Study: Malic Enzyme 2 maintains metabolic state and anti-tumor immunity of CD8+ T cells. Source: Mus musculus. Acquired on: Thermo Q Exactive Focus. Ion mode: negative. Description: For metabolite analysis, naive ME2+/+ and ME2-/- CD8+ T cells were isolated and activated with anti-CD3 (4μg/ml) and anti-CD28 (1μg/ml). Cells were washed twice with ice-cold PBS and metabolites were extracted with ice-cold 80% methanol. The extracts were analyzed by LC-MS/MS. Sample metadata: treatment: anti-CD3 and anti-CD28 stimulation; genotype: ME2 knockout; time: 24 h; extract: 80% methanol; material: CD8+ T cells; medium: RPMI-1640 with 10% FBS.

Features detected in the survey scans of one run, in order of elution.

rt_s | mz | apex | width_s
689 | 281.997 | 1.2e6 | 25
689 | 279.922 | 2.5e5 | 42
689 | 84.009 | 1.6e5 | 20
690 | 267.981 | 2.4e5 | 21
690 | 314.946 | 1.6e5 | 63
690 | 346.991 | 1.6e5 | 21
690 | 403.993 | 1.4e5 | 20
691 | 275.032 | 2.0e5 | 12
692 | 127.001 | 2.0e6 | 6
692 | 264.947 | 2.5e5 | 70
692 | 308.099 | 1.7e5 | 11
693 | 109.041 | 3.8e5 | 6
693 | 145.052 | 2.0e5 | 4
693 | 176.984 | 1.8e5 | 5
695 | 112.986 | 7.9e5 | 18
695 | 321.990 | 1.9e5 | 27
695 | 222.135 | 1.5e5 | 17
695 | 158.911 | 1.3e5 | 8
695 | 256.237 | 1.4e6 | 317
695 | 191.104 | 2.3e5 | 21
696 | 79.957 | 6.7e5 | 10
696 | 253.218 | 3.0e5 | 305
696 | 181.015 | 2.9e5 | 5
696 | 210.039 | 1.4e5 | 14
696 | 146.046 | 1.3e5 | 7
697 | 179.056 | 2.0e6 | 21
697 | 121.030 | 9.0e5 | 4
697 | 192.052 | 2.6e5 | 5
698 | 114.056 | 7.7e5 | 16
698 | 176.984 | 2.9e5 | 5
698 | 269.965 | 2.9e5 | 15
698 | 110.025 | 1.6e5 | 7
698 | 141.021 | 1.4e5 | 6
698 | 217.012 | 1.3e5 | 13
699 | 418.001 | 4.4e5 | 9
699 | 304.071 | 3.5e5 | 12
699 | 239.986 | 2.5e5 | 8
699 | 288.014 | 2.0e5 | 25
699 | 523.966 | 1.6e5 | 8
699 | 87.045 | 1.3e5 | 17
